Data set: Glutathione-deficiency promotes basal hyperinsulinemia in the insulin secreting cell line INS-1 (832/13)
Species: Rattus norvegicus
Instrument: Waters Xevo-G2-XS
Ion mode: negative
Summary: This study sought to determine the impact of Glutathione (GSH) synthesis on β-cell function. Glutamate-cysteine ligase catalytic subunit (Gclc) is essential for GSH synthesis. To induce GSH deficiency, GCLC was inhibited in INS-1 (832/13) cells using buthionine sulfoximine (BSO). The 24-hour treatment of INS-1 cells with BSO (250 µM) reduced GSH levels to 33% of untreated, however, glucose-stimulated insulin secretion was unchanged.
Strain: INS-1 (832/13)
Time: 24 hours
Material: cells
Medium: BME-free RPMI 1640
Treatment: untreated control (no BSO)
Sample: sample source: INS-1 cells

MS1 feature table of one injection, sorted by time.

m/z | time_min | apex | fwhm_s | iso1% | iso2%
353.198 | 0.57 | 5.1e3 | 9 | - | -
613.336 | 0.58 | 5.1e4 | 1 | 35 | -
249.151 | 0.58 | 4.6e4 | 2 | - | -
153.980 | 0.58 | 4.5e4 | 1 | - | -
415.251 | 0.58 | 3.8e4 | 1 | - | -
185.154 | 0.58 | 3.0e4 | 2 | - | -
464.280 | 0.58 | 2.5e4 | 1 | - | -
499.307 | 0.58 | 2.5e4 | 2 | 24 | -
442.298 | 0.58 | 2.4e4 | 1 | - | -
470.330 | 0.58 | 2.3e4 | 1 | 30 | -
466.299 | 0.58 | 2.3e4 | 1 | - | -
462.266 | 0.58 | 2.2e4 | 1 | - | -
94.980 | 0.58 | 2.1e4 | 3 | - | -
135.043 | 0.58 | 2.0e4 | 1 | - | -
541.317 | 0.58 | 1.6e4 | 1 | - | -
232.925 | 0.58 | 1.5e4 | 2 | - | -
493.227 | 0.58 | 1.4e4 | 2 | - | -
76.969 | 0.58 | 1.2e4 | 2 | - | -
501.134 | 0.58 | 1.0e4 | 2 | - | -
465.296 | 0.58 | 1.0e4 | 1 | - | -
119.016 | 0.58 | 8.6e3 | 2 | - | -
423.261 | 0.58 | 8.3e3 | 1 | - | -
1040.700 | 0.58 | 7.9e3 | 1 | 62 | 108
430.296 | 0.58 | 6.7e3 | 1 | - | -
183.138 | 0.58 | 6.5e3 | 2 | - | -
218.097 | 0.58 | 6.6e4 | 1 | - | -
366.150 | 0.58 | 6.4e4 | 1 | - | -
410.234 | 0.58 | 5.7e4 | 1 | 23 | -
371.058 | 0.58 | 5.4e4 | 2 | 19 | -
110.974 | 0.58 | 2.2e4 | 2 | - | -
412.252 | 0.58 | 2.1e4 | 1 | - | -
367.148 | 0.58 | 2.0e4 | 2 | - | -
277.063 | 0.58 | 1.7e4 | 1 | - | -
369.161 | 0.58 | 1.6e4 | 1 | - | -
414.267 | 0.58 | 1.6e4 | 1 | - | -
333.168 | 0.58 | 1.6e4 | 1 | - | -
349.144 | 0.58 | 1.6e4 | 1 | - | -
687.338 | 0.58 | 8.9e3 | 2 | - | -
404.281 | 0.58 | 8.1e3 | 1 | - | -
258.079 | 0.58 | 7.8e3 | 2 | - | -
80.963 | 0.58 | 6.2e3 | 1 | - | -
93.032 | 0.59 | 6.8e4 | 1 | - | -
386.235 | 0.59 | 5.6e4 | 2 | - | -
367.356 | 0.59 | 2.2e4 | 2 | - | -
468.215 | 0.59 | 1.9e4 | 3 | 48 | -
376.251 | 0.59 | 1.5e4 | 2 | - | -
271.229 | 0.59 | 1.4e4 | 2 | - | -
193.087 | 0.59 | 1.2e4 | 3 | - | -
348.221 | 0.59 | 1.1e4 | 2 | - | -
887.505 | 0.59 | 1.0e4 | 3 | - | -
950.485 | 0.59 | 9.5e3 | 2 | - | -
665.356 | 0.59 | 6.5e3 | 2 | - | -
843.814 | 0.60 | 7.0e4 | 1 | - | -
357.279 | 0.60 | 6.2e4 | 1 | 25 | -
334.206 | 0.60 | 4.2e4 | 2 | - | -
333.279 | 0.60 | 3.8e4 | 1 | - | -
829.503 | 0.60 | 3.5e4 | 2 | 36 | -
359.296 | 0.60 | 2.0e4 | 2 | - | -
339.328 | 0.60 | 1.9e4 | 3 | 23 | -
335.296 | 0.60 | 1.4e4 | 1 | - | -
855.520 | 0.60 | 1.4e4 | 2 | - | -
338.315 | 0.60 | 1.1e4 | 1 | - | -
893.539 | 0.60 | 7.4e3 | 3 | - | -
320.191 | 0.60 | 6.6e3 | 2 | - | -
853.506 | 0.60 | 6.2e3 | 3 | - | -
952.496 | 0.60 | 5.0e3 | 3 | - | -
831.518 | 0.60 | 6.1e4 | 2 | 30 | -
818.029 | 0.60 | 4.8e4 | 1 | - | -
311.295 | 0.60 | 3.7e4 | 3 | 18 | -
787.457 | 0.60 | 3.1e4 | 2 | - | -
337.309 | 0.60 | 3.0e4 | 2 | - | -
803.489 | 0.60 | 1.3e4 | 2 | - | -
836.560 | 0.60 | 7.2e3 | 3 | - | -
537.262 | 0.60 | 6.3e3 | 2 | - | -
827.500 | 0.60 | 4.8e3 | 3 | - | -
739.456 | 0.61 | 6.6e4 | 2 | - | -
755.486 | 0.61 | 6.4e4 | 2 | 31 | -
774.043 | 0.61 | 6.3e4 | 1 | - | -
767.768 | 0.61 | 5.4e4 | 1 | - | -
779.488 | 0.61 | 4.4e4 | 2 | 49 | -
307.263 | 0.61 | 4.4e4 | 2 | 20 | -
763.456 | 0.61 | 4.1e4 | 2 | 41 | -
299.201 | 0.61 | 2.1e4 | 2 | 22 | -
826.560 | 0.61 | 1.8e4 | 3 | - | -
713.440 | 0.61 | 1.8e4 | 2 | 42 | -
753.476 | 0.61 | 1.6e4 | 2 | 41 | -
295.264 | 0.61 | 1.5e4 | 2 | - | -
730.476 | 0.61 | 1.5e4 | 1 | - | -
762.522 | 0.61 | 8.5e3 | 2 | - | -
737.438 | 0.61 | 7.6e3 | 1 | - | -
491.274 | 0.61 | 6.9e3 | 1 | - | -
727.452 | 0.61 | 6.8e3 | 1 | - | -
1169.749 | 0.61 | 6.6e3 | 1 | 75 | 98
692.457 | 0.61 | 6.0e3 | 2 | - | -
533.203 | 0.61 | 4.9e3 | 2 | - | -
395.242 | 0.61 | 6.9e4 | 2 | - | -
357.149 | 0.61 | 3.6e4 | 8 | 28 | -
251.201 | 0.61 | 2.7e4 | 2 | - | -
279.536 | 0.61 | 2.4e4 | 1 | - | -
1097.740 | 0.61 | 2.1e4 | 2 | 69 | -
256.525 | 0.61 | 1.9e4 | 1 | - | -
1125.770 | 0.61 | 1.8e4 | 2 | 57 | -
1123.755 | 0.61 | 1.6e4 | 2 | 64 | -
1121.743 | 0.61 | 1.3e4 | 2 | 64 | -
1073.742 | 0.61 | 1.2e4 | 2 | 58 | -
1075.759 | 0.61 | 1.1e4 | 2 | - | -
393.226 | 0.61 | 1.1e4 | 1 | - | -
268.236 | 0.61 | 1.1e4 | 2 | - | -
1095.727 | 0.61 | 1.1e4 | 2 | - | -
1071.727 | 0.61 | 1.0e4 | 2 | 63 | -
609.483 | 0.61 | 1.0e4 | 2 | 38 | -
1049.741 | 0.61 | 1.0e4 | 2 | - | -
1051.755 | 0.61 | 1.0e4 | 2 | 57 | -
1077.773 | 0.61 | 9.8e3 | 2 | 51 | -
1145.738 | 0.61 | 9.4e3 | 2 | - | -
1147.758 | 0.61 | 8.4e3 | 2 | 74 | 65
1101.765 | 0.61 | 8.4e3 | 3 | 61 | -
633.481 | 0.61 | 8.0e3 | 2 | - | -
467.263 | 0.61 | 7.8e3 | 2 | - | -
1119.724 | 0.61 | 7.4e3 | 2 | - | -
476.225 | 0.61 | 7.2e3 | 2 | - | -
1143.732 | 0.61 | 7.1e3 | 2 | 67 | -
1047.722 | 0.61 | 6.8e3 | 2 | - | -
703.453 | 0.61 | 6.5e3 | 1 | - | -
631.474 | 0.61 | 6.4e3 | 2 | - | -
705.468 | 0.61 | 6.3e3 | 2 | - | -
436.300 | 0.61 | 6.1e3 | 2 | - | -
814.487 | 0.61 | 5.9e3 | 3 | - | -
299.026 | 0.61 | 5.1e3 | 2 | - | -
412.210 | 0.61 | 4.9e3 | 2 | - | -
187.096 | 0.61 | 4.7e3 | 2 | - | -
587.501 | 0.62 | 2.5e4 | 3 | 35 | -
585.485 | 0.62 | 2.3e4 | 3 | 36 | -
904.499 | 0.62 | 2.1e4 | 3 | 45 | 31
589.514 | 0.62 | 2.0e4 | 3 | 37 | -
583.470 | 0.62 | 1.5e4 | 3 | 32 | -
605.451 | 0.62 | 1.1e4 | 2 | 43 | -
368.241 | 0.62 | 1.1e4 | 3 | - | -
663.534 | 0.62 | 1.0e4 | 3 | 41 | -
856.506 | 0.62 | 8.8e3 | 3 | - | -
607.470 | 0.62 | 8.2e3 | 2 | - | -
366.225 | 0.62 | 7.3e3 | 3 | - | -
239.198 | 0.62 | 6.9e3 | 3 | - | -
1023.721 | 0.62 | 6.1e3 | 2 | - | -
854.492 | 0.62 | 6.1e3 | 3 | - | -
561.485 | 0.62 | 6.3e4 | 4 | 35 | 8
559.469 | 0.62 | 4.5e4 | 4 | 32 | -
557.454 | 0.62 | 2.6e4 | 4 | 39 | -
242.219 | 0.62 | 1.4e4 | 3 | - | -
581.457 | 0.62 | 1.3e4 | 3 | - | -
880.495 | 0.62 | 7.9e3 | 3 | 61 | -
878.481 | 0.62 | 6.9e3 | 3 | 57 | -
902.483 | 0.62 | 5.4e3 | 3 | - | -
352.254 | 0.62 | 4.7e3 | 4 | - | -
1069.706 | 0.62 | 4.6e3 | 3 | - | -
340.206 | 0.63 | 2.3e4 | 7 | - | -
180.033 | 0.63 | 1.6e4 | 3 | - | -
906.520 | 0.63 | 5.6e3 | 3 | - | -
529.421 | 0.63 | 4.6e3 | 4 | - | -
146.964 | 0.64 | 9.1e3 | 3 | - | -
93.033 | 0.64 | 2.7e4 | 2 | - | -
349.235 | 0.64 | 1.5e4 | 4 | - | -
115.075 | 0.64 | 8.4e3 | 5 | - | -
351.251 | 0.65 | 2.3e4 | 5 | - | -
222.043 | 0.65 | 6.0e3 | 5 | - | -
171.012 | 0.65 | 1.4e4 | 2 | - | -
279.536 | 0.65 | 1.0e4 | 1 | - | -
174.022 | 0.65 | 9.4e3 | 2 | - | -
347.218 | 0.65 | 8.9e3 | 4 | 26 | -
361.233 | 0.65 | 6.7e3 | 4 | - | -
256.525 | 0.66 | 2.4e4 | 1 | - | -
531.439 | 0.66 | 2.1e4 | 4 | 28 | -
601.443 | 0.66 | 9.6e3 | 2 | - | -
811.678 | 0.66 | 9.4e3 | 2 | - | -
253.377 | 0.66 | 8.8e3 | 1 | - | -
373.202 | 0.66 | 8.7e3 | 4 | - | -
802.515 | 0.66 | 7.8e3 | 4 | - | -
555.437 | 0.66 | 7.6e3 | 2 | 35 | -
575.462 | 0.66 | 7.4e3 | 3 | 35 | -
258.240 | 0.66 | 7.3e3 | 3 | - | -
573.443 | 0.66 | 7.1e3 | 2 | - | -
549.425 | 0.66 | 5.3e3 | 2 | - | -
337.234 | 0.67 | 5.1e4 | 3 | 17 | -
249.032 | 0.67 | 4.3e4 | 2 | 13 | -
615.460 | 0.67 | 4.8e3 | 2 | - | -
211.097 | 0.67 | 4.7e3 | 3 | - | -
244.064 | 0.67 | 5.9e3 | 3 | - | -
239.201 | 0.67 | 5.8e3 | 2 | - | -
519.439 | 0.67 | 5.7e3 | 3 | - | -
505.423 | 0.68 | 3.9e4 | 2 | 29 | -
367.146 | 0.68 | 3.8e4 | 4 | 24 | -
182.044 | 0.68 | 2.7e4 | 2 | - | -
477.392 | 0.68 | 2.4e4 | 3 | 29 | -
138.055 | 0.68 | 7.2e3 | 2 | - | -
503.407 | 0.68 | 5.9e3 | 3 | - | -
135.970 | 0.68 | 5.2e3 | 7 | - | -
316.084 | 0.68 | 3.8e4 | 2 | 15 | -
212.223 | 0.68 | 1.7e4 | 4 | - | -
263.023 | 0.68 | 1.6e4 | 2 | - | -
119.016 | 0.68 | 1.1e4 | 6 | - | -
225.184 | 0.69 | 7.0e4 | 2 | 12 | -
213.186 | 0.69 | 6.9e4 | 4 | 13 | -
804.529 | 0.69 | 4.1e4 | 4 | - | -
805.521 | 0.69 | 2.5e4 | 3 | 49 | -
776.783 | 0.69 | 2.3e4 | 1 | - | -
154.946 | 0.69 | 2.2e4 | 6 | - | -
158.060 | 0.69 | 2.0e4 | 5 | - | -
172.956 | 0.69 | 1.8e4 | 5 | - | -
232.925 | 0.69 | 1.4e4 | 2 | - | -
196.993 | 0.69 | 1.0e4 | 5 | - | -
167.060 | 0.69 | 1.0e4 | 2 | - | -
321.209 | 0.69 | 1.0e4 | 4 | - | -
771.799 | 0.69 | 8.0e3 | 1 | - | -
223.170 | 0.69 | 7.6e3 | 2 | - | -
135.044 | 0.69 | 7.1e3 | 5 | - | -
661.518 | 0.69 | 5.6e4 | 5 | 44 | 20
148.039 | 0.69 | 3.4e4 | 4 | 9 | -
193.089 | 0.69 | 1.7e4 | 2 | - | -
773.815 | 0.69 | 1.1e4 | 2 | - | -
122.974 | 0.69 | 8.6e3 | 2 | - | -
751.491 | 0.69 | 7.0e3 | 2 | - | -
673.518 | 0.69 | 6.0e3 | 2 | 45 | -
181.025 | 0.69 | 5.3e3 | 5 | - | -
675.536 | 0.70 | 5.2e4 | 3 | 46 | 23
241.996 | 0.70 | 2.2e4 | 2 | - | -
197.153 | 0.70 | 1.9e4 | 2 | - | -
343.160 | 0.70 | 1.5e4 | 2 | - | -
411.288 | 0.70 | 1.3e4 | 3 | - | -
230.050 | 0.70 | 1.2e4 | 2 | - | -
341.267 | 0.70 | 1.1e4 | 3 | - | -
449.359 | 0.70 | 1.1e4 | 3 | - | -
683.501 | 0.70 | 9.8e3 | 5 | 42 | -
697.513 | 0.70 | 9.1e3 | 3 | 48 | -
234.565 | 0.70 | 8.0e3 | 2 | - | -
210.062 | 0.70 | 7.3e3 | 2 | - | -
373.143 | 0.70 | 6.6e3 | 1 | - | -
377.197 | 0.70 | 6.2e3 | 2 | - | -
515.303 | 0.71 | 3.5e4 | 1 | - | -
365.265 | 0.71 | 2.0e4 | 1 | - | -
421.327 | 0.71 | 1.7e4 | 1 | - | -
399.310 | 0.71 | 1.3e4 | 2 | - | -
360.148 | 0.71 | 1.2e4 | 1 | - | -
419.257 | 0.71 | 6.0e4 | 1 | 22 | -
400.179 | 0.71 | 5.3e4 | 2 | 27 | -
391.225 | 0.71 | 4.7e4 | 2 | 20 | -
211.094 | 0.71 | 3.1e4 | 2 | - | -
745.781 | 0.71 | 2.8e4 | 2 | - | -
417.240 | 0.71 | 2.4e4 | 2 | - | -
597.294 | 0.71 | 2.4e4 | 2 | 35 | -
129.054 | 0.72 | 5.1e4 | 2 | - | -
733.501 | 0.72 | 4.4e4 | 2 | - | -
257.175 | 0.72 | 3.5e4 | 1 | - | -
341.159 | 0.72 | 3.2e4 | 2 | - | -
549.329 | 0.72 | 2.7e4 | 2 | - | -
319.226 | 0.72 | 2.6e4 | 2 | - | -
402.301 | 0.72 | 2.1e4 | 2 | - | -
551.351 | 0.72 | 1.6e4 | 1 | - | -
433.331 | 0.72 | 1.5e4 | 2 | - | -
345.243 | 0.72 | 1.2e4 | 1 | - | -
183.137 | 0.72 | 1.1e4 | 1 | - | -
581.301 | 0.72 | 8.7e3 | 1 | - | -
543.280 | 0.72 | 6.1e4 | 2 | - | -
482.294 | 0.72 | 5.4e4 | 2 | - | -
497.165 | 0.72 | 5.0e4 | 1 | - | -
447.290 | 0.72 | 4.5e4 | 2 | - | -
499.318 | 0.72 | 4.5e4 | 1 | - | -
249.080 | 0.72 | 4.4e4 | 1 | - | -
691.455 | 0.72 | 3.2e4 | 2 | 42 | -
192.114 | 0.72 | 2.9e4 | 2 | - | -
441.335 | 0.72 | 2.8e4 | 1 | - | -
244.100 | 0.72 | 2.4e4 | 2 | - | -
207.139 | 0.72 | 1.7e4 | 2 | - | -
487.319 | 0.72 | 1.5e4 | 2 | - | -
428.318 | 0.72 | 1.3e4 | 2 | - | -
205.123 | 0.72 | 1.3e4 | 2 | - | -
705.466 | 0.72 | 1.1e4 | 3 | - | -
913.607 | 0.72 | 9.8e3 | 2 | - | -
201.149 | 0.72 | 9.6e3 | 1 | - | -
183.999 | 0.72 | 9.6e3 | 2 | - | -
371.279 | 0.72 | 9.2e3 | 2 | - | -
429.199 | 0.72 | 7.6e3 | 3 | - | -
491.283 | 0.72 | 6.5e3 | 3 | - | -
209.153 | 0.73 | 6.1e4 | 1 | - | -
255.088 | 0.73 | 5.5e4 | 4 | - | -
434.210 | 0.73 | 3.8e4 | 1 | - | -
313.237 | 0.73 | 3.6e4 | 3 | 23 | -
342.265 | 0.73 | 3.3e4 | 3 | - | -
243.195 | 0.73 | 3.1e4 | 3 | - | -
187.131 | 0.73 | 3.0e4 | 2 | - | -
177.091 | 0.73 | 2.9e4 | 2 | - | -
356.279 | 0.73 | 2.7e4 | 2 | - | -
972.669 | 0.73 | 2.0e4 | 2 | - | -
382.296 | 0.73 | 1.6e4 | 2 | - | -
173.117 | 0.73 | 1.4e4 | 1 | - | -
370.296 | 0.73 | 1.4e4 | 1 | - | -
406.260 | 0.73 | 1.3e4 | 2 | - | -
414.264 | 0.73 | 1.3e4 | 2 | - | -
393.238 | 0.73 | 1.2e4 | 2 | - | -
387.276 | 0.73 | 1.2e4 | 1 | - | -
665.408 | 0.73 | 8.8e3 | 2 | - | -
389.214 | 0.73 | 8.2e3 | 3 | - | -
591.379 | 0.73 | 6.6e3 | 3 | - | -
922.655 | 0.73 | 6.5e4 | 1 | - | -
872.640 | 0.73 | 5.4e4 | 2 | 52 | -
898.653 | 0.73 | 4.3e4 | 1 | 50 | -
509.286 | 0.73 | 3.8e4 | 3 | 30 | -
896.633 | 0.73 | 3.5e4 | 2 | - | -
180.065 | 0.73 | 3.4e4 | 2 | - | -
849.573 | 0.73 | 2.9e4 | 4 | - | -
904.610 | 0.73 | 2.8e4 | 3 | 61 | -
390.266 | 0.73 | 2.6e4 | 3 | - | -
946.651 | 0.73 | 1.8e4 | 2 | - | -
863.562 | 0.73 | 1.4e4 | 3 | - | -
394.302 | 0.73 | 1.3e4 | 1 | - | -
811.560 | 0.73 | 1.2e4 | 3 | - | -
835.563 | 0.73 | 9.6e3 | 2 | - | -
788.809 | 0.74 | 6.7e4 | 1 | - | -
894.620 | 0.74 | 6.1e4 | 3 | 46 | -
722.784 | 0.74 | 3.3e4 | 1 | - | -
847.592 | 0.74 | 3.0e4 | 3 | - | -
732.493 | 0.74 | 2.7e4 | 3 | - | -
848.561 | 0.74 | 2.7e4 | 2 | - | -
849.565 | 0.74 | 2.4e4 | 5 | - | -
327.231 | 0.74 | 2.1e4 | 2 | - | -
918.622 | 0.74 | 2.0e4 | 3 | - | -
906.622 | 0.74 | 2.0e4 | 3 | 54 | -
462.296 | 0.74 | 1.7e4 | 3 | - | -
533.289 | 0.74 | 1.6e4 | 2 | - | -
749.022 | 0.74 | 1.2e4 | 2 | - | -
706.477 | 0.74 | 7.8e3 | 3 | - | -
700.495 | 0.74 | 7.0e4 | 3 | 38 | -
699.495 | 0.74 | 6.9e4 | 4 | - | -
756.554 | 0.74 | 6.8e4 | 4 | 41 | -
726.515 | 0.74 | 6.4e4 | 3 | 39 | -
766.818 | 0.74 | 6.4e4 | 3 | - | -
762.787 | 0.74 | 6.2e4 | 1 | - | -
728.524 | 0.74 | 6.0e4 | 3 | - | -
695.466 | 0.74 | 5.1e4 | 4 | 64 | -
710.478 | 0.74 | 4.8e4 | 2 | - | -
702.507 | 0.74 | 4.1e4 | 3 | 39 | -
790.830 | 0.74 | 3.8e4 | 2 | - | -
303.232 | 0.74 | 3.6e4 | 3 | 22 | -
782.562 | 0.74 | 3.1e4 | 4 | - | -
808.579 | 0.74 | 3.0e4 | 3 | - | -
669.449 | 0.74 | 2.3e4 | 3 | - | -
784.582 | 0.74 | 2.2e4 | 4 | - | -
670.457 | 0.74 | 1.7e4 | 3 | - | -
709.480 | 0.74 | 1.7e4 | 3 | - | -
693.450 | 0.74 | 1.3e4 | 3 | - | -
704.462 | 0.74 | 1.3e4 | 3 | - | -
445.268 | 0.74 | 1.2e4 | 3 | - | -
738.786 | 0.74 | 1.2e4 | 1 | - | -
684.463 | 0.74 | 1.0e4 | 3 | - | -
478.293 | 0.74 | 9.9e3 | 2 | - | -
667.430 | 0.74 | 7.6e3 | 4 | - | -
683.468 | 0.74 | 6.6e3 | 3 | - | -
686.477 | 0.75 | 6.6e4 | 3 | 46 | -
645.450 | 0.75 | 3.6e4 | 3 | 41 | -
862.566 | 0.75 | 2.1e4 | 3 | - | -
643.433 | 0.75 | 2.0e4 | 3 | 57 | -
810.564 | 0.75 | 1.8e4 | 3 | - | -
660.459 | 0.75 | 1.3e4 | 3 | 41 | -
480.304 | 0.75 | 1.2e4 | 3 | - | -
659.468 | 0.75 | 1.1e4 | 3 | - | -
436.284 | 0.75 | 9.3e3 | 3 | - | -
506.323 | 0.75 | 9.3e3 | 3 | - | -
617.417 | 0.75 | 7.3e3 | 3 | - | -
662.475 | 0.75 | 1.2e4 | 3 | 41 | -
96.959 | 0.75 | 5.3e3 | 4 | - | -
129.090 | 0.77 | 8.2e3 | 7 | - | -
242.101 | 0.77 | 5.3e3 | 13 | - | -
76.969 | 0.78 | 2.7e4 | 5 | - | -
742.814 | 0.80 | 4.7e3 | 21 | - | -
279.231 | 0.80 | 1.5e4 | 9 | 23 | -
237.090 | 0.80 | 7.6e3 | 17 | - | -
158.059 | 0.81 | 8.7e3 | 7 | - | -
898.647 | 0.81 | 7.5e3 | 4 | - | -
143.228 | 0.82 | 4.0e4 | 3 | - | -
340.202 | 0.82 | 9.8e3 | 50 | - | -
256.958 | 0.82 | 7.1e3 | 3 | - | -
1036.796 | 0.83 | 5.3e3 | 14 | - | -
171.137 | 0.84 | 3.3e4 | 3 | 11 | -
337.236 | 0.84 | 6.2e3 | 7 | - | -
1040.826 | 0.84 | 4.8e3 | 27 | - | -
256.962 | 0.86 | 9.3e3 | 7 | - | -
758.566 | 0.86 | 8.2e3 | 38 | - | -
269.249 | 0.86 | 5.5e3 | 5 | - | -
661.519 | 0.86 | 4.8e3 | 4 | - | -
232.925 | 0.86 | 1.6e4 | 24 | - | -
297.152 | 0.86 | 1.4e4 | 19 | - | -
268.098 | 0.86 | 5.2e3 | 7 | - | -
727.515 | 0.86 | 4.8e3 | 24 | - | -
819.523 | 0.87 | 6.8e4 | 3 | - | -
782.571 | 0.87 | 6.2e3 | 2 | - | -
229.038 | 0.87 | 6.0e3 | 4 | - | -
734.488 | 0.87 | 5.4e3 | 4 | - | -
843.587 | 0.87 | 2.6e4 | 20 | - | -
821.543 | 0.87 | 2.5e4 | 4 | 49 | -
938.687 | 0.88 | 7.9e3 | 3 | 57 | 45
914.683 | 0.88 | 7.7e3 | 7 | 57 | -
